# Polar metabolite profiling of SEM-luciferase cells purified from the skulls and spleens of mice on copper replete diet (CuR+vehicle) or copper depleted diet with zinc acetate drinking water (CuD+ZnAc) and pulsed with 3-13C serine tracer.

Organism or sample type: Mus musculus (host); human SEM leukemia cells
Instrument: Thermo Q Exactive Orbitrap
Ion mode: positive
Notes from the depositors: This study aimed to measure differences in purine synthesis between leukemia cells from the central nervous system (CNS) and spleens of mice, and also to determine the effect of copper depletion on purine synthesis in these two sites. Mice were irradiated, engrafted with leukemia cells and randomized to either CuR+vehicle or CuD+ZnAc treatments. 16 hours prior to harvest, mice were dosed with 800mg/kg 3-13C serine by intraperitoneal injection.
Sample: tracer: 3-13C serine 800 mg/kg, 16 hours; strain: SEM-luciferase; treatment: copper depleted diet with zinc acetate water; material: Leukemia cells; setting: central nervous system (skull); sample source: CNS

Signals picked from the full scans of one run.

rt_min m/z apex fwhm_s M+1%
8.82 359.152 9.7e5 11 -
8.82 120.101 6.1e5 19 -
8.82 488.328 6.0e5 102 -
8.82 132.101 4.5e5 8 -
8.82 363.170 4.4e5 13 -
8.84 391.139 7.8e5 8 -
8.84 490.133 7.2e5 9 -
8.84 114.074 5.7e5 11 -
8.84 81.044 4.3e5 118 -
8.84 742.073 4.3e5 9 -
8.84 460.176 4.2e5 5 -
8.86 176.094 1.1e6 10 -
8.86 345.089 1.0e6 11 -
8.86 819.097 7.8e5 14 70
8.86 871.172 7.6e5 10 -
8.86 620.403 5.6e5 32 -
8.86 130.097 5.0e5 18 -
8.86 117.102 2.6e5 9 -
8.88 74.023 1.1e6 15 -
8.88 76.459 9.5e5 16 -
8.88 133.097 7.8e5 14 -
8.88 184.103 6.4e5 18 -
8.88 403.008 6.2e5 8 -
8.88 903.162 6.1e5 8 -
8.88 813.117 5.6e5 7 -
8.88 184.050 5.3e5 16 -
8.88 381.132 4.9e5 8 -
8.88 449.090 4.3e5 11 -
8.88 161.128 3.9e5 13 -
8.88 160.082 3.2e5 11 -
8.88 148.003 3.1e5 6 -
8.88 164.091 3.1e5 13 -
8.88 491.100 2.8e5 6 -
8.90 139.055 1.2e6 11 -
8.90 70.065 1.2e6 13 -
8.90 347.001 1.0e6 13 -
8.90 158.092 6.6e5 14 -
8.90 157.060 6.1e5 11 -
8.90 351.182 5.7e5 11 -
8.90 576.376 5.0e5 16 -
8.90 76.570 3.1e5 11 -
8.90 76.569 2.4e5 10 -
8.92 160.073 1.2e6 15 -
8.92 141.065 7.9e5 17 -
8.92 485.100 7.4e5 13 -
8.92 271.096 5.8e5 27 -
8.92 318.163 3.6e5 14 -
8.92 160.180 3.2e5 16 -
8.94 505.089 9.2e5 10 -
8.94 711.087 8.7e5 15 37
8.94 76.457 7.8e5 15 -
8.94 806.093 7.8e5 14 -
8.94 234.151 5.4e5 13 -
8.94 177.032 4.8e5 15 -
8.94 340.972 4.7e5 11 -
8.94 405.175 4.6e5 10 -
8.94 778.099 3.9e5 7 -
8.94 504.730 3.9e5 14 -
8.94 180.086 3.7e5 27 -
8.94 420.062 3.6e5 14 -
8.94 150.067 3.4e5 14 -
8.96 200.102 1.2e6 10 -
8.96 505.341 4.6e5 7 -
8.97 345.993 1.3e6 16 -
8.97 376.007 1.2e6 16 -
8.97 563.088 7.1e5 14 -
8.97 300.190 4.1e5 10 -
8.97 394.331 3.4e5 24 -
8.97 184.109 3.1e5 8 -
8.99 176.095 8.1e5 10 -
8.99 302.052 6.9e5 16 -
8.99 487.051 3.3e5 9 -
8.99 251.090 2.9e5 23 -
8.99 159.112 2.6e5 24 -
8.99 184.045 2.6e5 9 -
9.01 419.059 1.4e6 16 -
9.01 510.034 8.6e5 15 -
9.01 148.054 6.5e5 14 -
9.01 126.266 6.1e5 16 -
9.01 310.101 5.6e5 32 -
9.01 176.096 4.4e5 6 -
9.01 438.353 4.0e5 32 -
9.01 560.045 3.5e5 13 -
9.01 91.714 2.8e5 11 -
9.01 854.049 2.3e5 8 -
9.01 251.179 2.1e5 9 -
9.01 105.113 1.6e5 9 -
9.03 542.991 1.4e6 17 -
9.03 306.047 8.5e5 10 -
9.03 284.043 6.5e5 22 -
9.03 272.992 6.4e5 22 -
9.03 437.067 5.8e5 13 -
9.03 328.111 5.2e5 15 -
9.03 504.738 5.1e5 13 -
9.03 300.092 4.2e5 17 -
9.03 148.012 4.0e5 8 -
9.03 454.093 3.9e5 21 -
9.03 148.068 3.8e5 13 -
9.03 461.331 2.3e5 7 -
9.03 395.140 2.1e5 10 -
